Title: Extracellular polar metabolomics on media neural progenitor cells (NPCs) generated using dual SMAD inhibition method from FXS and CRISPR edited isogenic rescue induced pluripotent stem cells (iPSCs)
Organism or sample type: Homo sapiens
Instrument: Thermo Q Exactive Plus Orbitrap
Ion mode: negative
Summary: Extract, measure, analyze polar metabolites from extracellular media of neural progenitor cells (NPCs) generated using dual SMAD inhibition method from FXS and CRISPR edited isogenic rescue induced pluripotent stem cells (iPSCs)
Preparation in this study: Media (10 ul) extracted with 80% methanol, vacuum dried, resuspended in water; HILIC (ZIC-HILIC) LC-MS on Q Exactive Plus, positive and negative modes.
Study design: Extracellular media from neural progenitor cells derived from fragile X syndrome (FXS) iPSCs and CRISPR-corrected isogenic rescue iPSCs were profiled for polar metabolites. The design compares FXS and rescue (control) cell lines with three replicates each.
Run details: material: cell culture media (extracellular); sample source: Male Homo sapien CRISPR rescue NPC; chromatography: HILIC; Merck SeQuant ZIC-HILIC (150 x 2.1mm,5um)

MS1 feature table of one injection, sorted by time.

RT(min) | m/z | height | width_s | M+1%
12.97 | 150.055 | 6.1e4 | 32 | -
12.99 | 370.202 | 9.8e4 | 22 | -
13.02 | 229.062 | 9.1e4 | 31 | -
13.02 | 565.294 | 8.7e4 | 21 | -
13.02 | 91.039 | 6.1e4 | 19 | -
13.02 | 347.070 | 1.9e5 | 24 | -
13.04 | 156.077 | 5.6e5 | 20 | -
13.04 | 133.050 | 4.1e5 | 10 | -
13.04 | 521.328 | 3.9e5 | 15 | 22
13.04 | 174.101 | 2.9e5 | 20 | -
13.04 | 154.061 | 2.1e5 | 35 | -
13.04 | 94.983 | 1.2e5 | 6 | -
13.04 | 151.061 | 1.0e5 | 11 | -
13.04 | 199.073 | 8.6e4 | 20 | -
13.04 | 98.035 | 8.2e4 | 17 | -
13.04 | 155.045 | 8.0e4 | 13 | -
13.04 | 485.027 | 7.5e4 | 27 | -
13.04 | 94.040 | 7.2e4 | 9 | -
13.04 | 213.084 | 7.1e4 | 27 | -
13.04 | 100.003 | 7.0e4 | 20 | -
13.04 | 157.030 | 6.0e4 | 17 | -
13.04 | 103.998 | 6.0e4 | 13 | -
13.04 | 130.035 | 5.9e4 | 14 | -
13.05 | 347.216 | 2.7e5 | 17 | 18
13.05 | 695.440 | 1.2e5 | 13 | 28
13.07 | 232.937 | 7.5e4 | 18 | -
13.07 | 384.193 | 6.2e4 | 30 | -
13.09 | 293.063 | 1.0e5 | 31 | -
13.09 | 619.305 | 5.8e4 | 19 | 28
13.11 | 195.086 | 3.4e5 | 33 | -
13.14 | 133.051 | 6.1e5 | 7 | -
13.14 | 89.013 | 1.6e5 | 10 | -
13.14 | 176.045 | 1.3e5 | 29 | -
13.14 | 193.090 | 1.1e5 | 72 | -
13.14 | 217.073 | 1.0e5 | 22 | -
13.14 | 177.041 | 9.2e4 | 35 | -
13.14 | 190.061 | 8.7e4 | 14 | -
13.14 | 188.093 | 8.5e4 | 33 | -
13.14 | 118.003 | 7.9e4 | 16 | -
13.14 | 165.066 | 7.4e4 | 61 | -
13.16 | 106.980 | 7.0e4 | 40 | -
13.17 | 377.086 | 7.0e4 | 6 | -
13.19 | 94.977 | 1.8e5 | 9 | -
13.19 | 172.949 | 1.4e5 | 39 | -
13.21 | 133.050 | 3.6e5 | 16 | -
13.21 | 220.101 | 6.2e4 | 26 | -
13.21 | 235.079 | 6.1e4 | 39 | -
13.23 | 343.064 | 7.3e4 | 72 | -
13.23 | 126.019 | 6.3e4 | 45 | -
13.23 | 142.040 | 5.8e4 | 9 | -
13.23 | 115.050 | 5.6e4 | 17 | -
13.26 | 173.961 | 5.7e4 | 10 | -
13.26 | 235.953 | 5.6e4 | 16 | -
13.26 | 187.097 | 5.6e4 | 12 | -
13.28 | 196.902 | 6.0e4 | 17 | -
13.31 | 110.071 | 1.2e5 | 37 | -
13.31 | 272.884 | 1.2e5 | 35 | -
13.31 | 95.009 | 6.7e4 | 77 | -
13.33 | 111.044 | 5.8e4 | 126 | -
13.35 | 117.927 | 8.1e4 | 42 | -
13.40 | 195.905 | 1.4e5 | 46 | -
13.43 | 137.046 | 7.0e4 | 16 | -
13.45 | 94.003 | 1.7e5 | 13 | -
13.45 | 172.965 | 1.2e5 | 7 | -
13.45 | 76.003 | 8.9e4 | 12 | -
13.45 | 151.061 | 8.4e4 | 13 | -
13.45 | 97.003 | 8.0e4 | 9 | -
13.45 | 79.029 | 7.3e4 | 9 | -
13.45 | 191.093 | 7.3e4 | 17 | -
13.45 | 118.004 | 6.8e4 | 7 | -
13.45 | 84.019 | 6.7e4 | 9 | -
13.45 | 98.035 | 6.7e4 | 23 | -
13.45 | 189.041 | 6.1e4 | 9 | -
13.47 | 132.019 | 8.6e4 | 17 | -
13.47 | 172.051 | 8.4e4 | 35 | -
13.47 | 176.046 | 8.0e4 | 16 | -
13.47 | 142.040 | 7.0e4 | 12 | -
13.47 | 190.062 | 6.5e4 | 13 | -
13.47 | 96.044 | 6.0e4 | 40 | -
13.47 | 141.066 | 5.8e4 | 33 | -
13.50 | 94.992 | 6.4e5 | 6 | -
13.50 | 135.030 | 2.1e5 | 22 | -
13.50 | 146.054 | 9.6e4 | 25 | -
13.50 | 169.051 | 9.4e4 | 56 | -
13.50 | 79.956 | 7.2e4 | 16 | -
13.50 | 180.077 | 6.9e4 | 9 | -
13.50 | 117.045 | 6.8e4 | 13 | -
13.50 | 185.046 | 6.7e4 | 17 | -
13.50 | 176.082 | 6.0e4 | 9 | -
13.52 | 114.932 | 2.3e5 | 13 | -
13.52 | 199.062 | 8.6e4 | 26 | -
13.59 | 372.866 | 6.6e4 | 178 | -
13.67 | 136.935 | 6.1e4 | 90 | -
13.74 | 238.987 | 6.9e4 | 10 | -
13.74 | 370.869 | 3.8e5 | 167 | -
13.76 | 133.051 | 4.5e5 | 20 | -
13.76 | 147.030 | 8.3e4 | 10 | -
13.76 | 158.071 | 7.3e4 | 9 | -
13.76 | 172.051 | 7.1e4 | 13 | -
13.76 | 203.093 | 7.0e4 | 14 | -
13.76 | 177.041 | 6.7e4 | 13 | -
13.76 | 158.035 | 6.4e4 | 16 | -
13.76 | 213.078 | 5.9e4 | 10 | -
13.81 | 172.951 | 1.4e5 | 12 | -
13.81 | 172.965 | 1.2e5 | 7 | -
13.81 | 132.037 | 6.3e4 | 53 | -
13.84 | 312.899 | 1.6e5 | 136 | -
13.84 | 115.050 | 6.4e4 | 32 | -
13.84 | 170.081 | 6.2e4 | 69 | -
13.86 | 110.043 | 6.4e4 | 20 | -
13.86 | 154.050 | 5.7e4 | 62 | -
13.88 | 135.944 | 6.4e5 | 29 | -
13.88 | 133.050 | 3.5e5 | 10 | -
13.88 | 172.949 | 1.4e5 | 16 | -
13.88 | 364.890 | 7.9e4 | 127 | -
13.88 | 98.035 | 7.4e4 | 12 | -
13.88 | 142.040 | 5.9e4 | 7 | -
13.88 | 106.980 | 5.6e4 | 10 | -
13.93 | 286.912 | 4.3e5 | 175 | -
13.93 | 288.909 | 1.8e5 | 148 | -
13.93 | 209.934 | 8.1e4 | 153 | -
13.93 | 287.912 | 6.9e4 | 130 | -
13.96 | 74.989 | 5.6e4 | 26 | -
13.98 | 133.051 | 5.1e5 | 7 | -
13.98 | 94.003 | 2.0e5 | 6 | -
13.98 | 147.030 | 1.1e5 | 10 | -
13.98 | 151.061 | 1.1e5 | 4 | -
13.98 | 135.019 | 1.0e5 | 22 | -
13.98 | 158.071 | 1.0e5 | 13 | -
13.98 | 213.078 | 1.0e5 | 7 | -
13.98 | 212.094 | 9.8e4 | 23 | -
13.98 | 165.077 | 9.8e4 | 14 | -
13.98 | 199.073 | 9.7e4 | 7 | -
13.98 | 137.046 | 9.3e4 | 6 | -
13.98 | 167.057 | 7.5e4 | 27 | -
13.98 | 141.066 | 7.4e4 | 93 | -
13.98 | 190.062 | 6.3e4 | 6 | -
14.00 | 165.066 | 7.3e4 | 72 | -
14.03 | 74.992 | 1.9e5 | 98 | -
14.03 | 172.949 | 1.2e5 | 10 | -
14.10 | 252.924 | 1.2e5 | 152 | -
14.10 | 234.914 | 1.1e5 | 153 | -
14.10 | 134.972 | 6.7e4 | 184 | -
14.13 | 133.050 | 4.4e5 | 7 | -
14.13 | 212.094 | 8.2e4 | 20 | -
14.25 | 133.051 | 4.0e5 | 9 | -
14.25 | 192.078 | 5.7e4 | 9 | -
14.25 | 218.068 | 5.7e4 | 9 | -
14.25 | 188.093 | 5.6e4 | 10 | -
14.27 | 107.049 | 5.6e4 | 12 | -
14.29 | 95.012 | 8.8e4 | 20 | -
14.32 | 184.937 | 6.6e4 | 101 | -
14.34 | 172.965 | 1.1e5 | 14 | -
14.34 | 162.030 | 5.6e4 | 6 | -
14.37 | 146.054 | 7.7e4 | 17 | -
14.37 | 118.050 | 7.1e4 | 85 | -
14.39 | 94.976 | 1.6e5 | 22 | -
14.39 | 172.949 | 1.2e5 | 35 | -
14.39 | 164.071 | 8.1e4 | 23 | -
14.41 | 93.000 | 6.0e4 | 39 | -
14.46 | 210.931 | 2.6e5 | 181 | -
14.46 | 114.027 | 6.1e4 | 56 | -
14.49 | 133.051 | 4.8e5 | 9 | -
14.49 | 108.019 | 4.7e5 | 6 | -
14.49 | 116.024 | 2.1e5 | 7 | -
14.49 | 74.992 | 1.8e5 | 26 | -
14.49 | 120.019 | 1.7e5 | 9 | -
14.49 | 191.057 | 1.6e5 | 9 | -
14.49 | 178.061 | 1.5e5 | 7 | -
14.49 | 94.003 | 1.4e5 | 6 | -
14.49 | 147.030 | 1.3e5 | 7 | -
14.49 | 205.072 | 1.2e5 | 23 | -
14.49 | 146.054 | 1.2e5 | 7 | -
14.49 | 132.019 | 1.1e5 | 7 | -
14.49 | 137.046 | 1.1e5 | 12 | -
14.49 | 176.046 | 1.1e5 | 17 | -
14.49 | 76.003 | 1.1e5 | 6 | -
14.49 | 172.051 | 1.0e5 | 6 | -
14.49 | 135.067 | 1.0e5 | 22 | -
14.49 | 110.043 | 1.0e5 | 10 | -
14.49 | 135.019 | 9.5e4 | 10 | -
14.49 | 151.061 | 9.5e4 | 19 | -
14.49 | 98.035 | 9.2e4 | 7 | -
14.49 | 162.077 | 9.2e4 | 19 | -
14.49 | 211.073 | 8.8e4 | 9 | -
14.49 | 203.093 | 8.6e4 | 10 | -
14.49 | 84.019 | 8.4e4 | 4 | -
14.49 | 158.071 | 8.4e4 | 22 | -
14.49 | 149.035 | 8.3e4 | 32 | -
14.49 | 191.093 | 7.9e4 | 29 | -
14.49 | 213.078 | 7.8e4 | 35 | -
14.49 | 199.073 | 7.8e4 | 23 | -
14.49 | 115.050 | 7.7e4 | 45 | -
14.49 | 155.045 | 7.7e4 | 35 | -
14.49 | 165.077 | 7.6e4 | 28 | -
14.49 | 141.029 | 7.3e4 | 4 | -
14.49 | 170.046 | 7.1e4 | 28 | -
14.49 | 79.029 | 7.0e4 | 6 | -
14.49 | 185.046 | 7.0e4 | 7 | -
14.49 | 204.088 | 7.0e4 | 32 | -
